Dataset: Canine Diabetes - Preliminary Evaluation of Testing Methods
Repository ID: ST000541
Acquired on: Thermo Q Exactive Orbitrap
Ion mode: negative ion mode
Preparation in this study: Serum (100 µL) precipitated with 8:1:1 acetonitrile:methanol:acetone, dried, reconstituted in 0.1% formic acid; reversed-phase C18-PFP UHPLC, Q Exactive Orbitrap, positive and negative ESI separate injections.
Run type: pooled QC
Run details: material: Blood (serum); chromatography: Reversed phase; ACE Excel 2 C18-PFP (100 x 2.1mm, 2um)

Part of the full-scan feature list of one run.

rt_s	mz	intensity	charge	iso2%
45	124.9914	2.8e6	-	-
45	242.0516	1.7e6	-	-
45	241.0292	1.4e6	1	37
45	269.0511	1.1e6	1	-
45	129.0194	1.0e6	-	-
45	187.0377	9.4e5	-	-
45	277.0369	1.6e7	1	2
45	276.0406	4.3e6	-	-
45	295.0475	3.2e6	1	3
45	163.0182	2.5e6	1	7
45	78.9183	2.1e6	-	-
45	353.0895	1.7e6	1	-
45	157.0273	1.3e6	-	-
45	294.0514	9.1e5	-	-
45	177.0020	7.9e5	-	-
45	219.0318	4.5e6	1	-
45	132.9951	4.2e6	1	-
45	242.0797	1.7e6	1	-
45	131.9986	1.3e6	-	-
46	323.0788	1.3e7	1	2
46	292.0721	6.1e6	1	29
46	322.0824	3.1e6	-	-
46	204.9796	1.2e6	-	-
46	265.0735	9.3e5	1	-
46	128.0354	8.9e5	-	-
46	146.0459	2.9e7	1	1
46	163.0248	1.7e6	-	-
46	203.0673	1.4e6	-	-
46	154.8985	8.4e5	-	-
46	163.0058	8.2e5	-	-
46	189.0212	5.7e6	1	-
46	279.0527	5.3e6	1	2
46	233.0107	2.9e6	1	-
46	204.0044	2.4e6	1	34
46	188.0248	1.3e6	-	-
46	278.0562	1.3e6	-	-
46	256.0593	9.1e5	-	-
46	185.0221	8.5e5	1	37
46	117.0193	1.0e6	-	-
47	164.0387	5.5e6	-	-
47	200.0154	9.7e5	1	46
47	174.0883	1.4e7	1	1
47	210.0651	3.4e6	-	-
47	131.0826	1.8e6	1	-
47	75.0082	8.0e5	-	-
47	135.0299	3.7e7	1	-
47	232.0468	1.3e6	-	-
47	212.0621	1.1e6	-	-
47	192.9884	8.7e5	1	33
48	197.8079	7.3e6	1	48
48	195.8109	5.6e6	-	-
48	152.0483	3.4e6	1	35
48	193.0133	8.9e5	1	30
48	157.0366	6.5e6	1	1
48	146.9467	1.4e6	-	-
49	161.0091	4.2e6	1	1
49	152.0023	2.0e6	1	6
49	162.0772	8.4e5	1	-
49	200.9652	3.7e6	1	2
49	110.9699	1.3e6	-	-
49	199.0378	3.5e7	1	33
49	179.0561	8.9e6	1	1
49	174.0458	1.7e6	1	62
49	99.0085	8.3e5	-	-
49	207.0509	2.3e6	1	-
49	184.0745	1.1e6	1	34
50	282.0828	2.1e6	1	3
50	194.1033	8.6e5	1	-
50	209.0665	2.2e7	1	2
50	191.0561	6.7e6	1	2
50	132.0303	2.1e6	1	-
50	207.0146	1.2e6	1	-
50	105.0191	9.4e6	1	1
51	149.0455	9.0e6	1	1
51	100.0037	1.2e6	1	-
52	75.0082	1.7e6	1	-
52	118.9986	9.9e5	-	-
52	233.0779	9.5e5	1	-
53	215.0673	6.4e6	1	1
53	341.9992	1.3e6	1	-
53	343.9945	2.1e7	1	4
53	130.0622	2.1e6	1	-
53	88.0397	9.2e5	-	-
54	315.0413	3.3e7	1	2
54	607.1314	3.3e6	1	-
54	636.0853	1.3e6	-	-
54	637.0921	1.2e6	1	12
54	187.0724	1.1e6	-	-
54	201.0881	1.0e6	-	-
54	291.0833	2.6e8	1	2
54	583.1737	2.9e6	1	7
54	335.0731	3.0e6	1	2
54	389.0499	1.4e6	1	-
54	290.0761	1.0e6	-	-
55	605.1558	2.0e6	1	-
55	352.9965	2.3e6	1	55
55	356.9925	8.7e5	-	-
55	335.0476	2.6e6	1	3
56	182.0459	1.1e6	1	-
56	250.0931	2.3e6	1	2
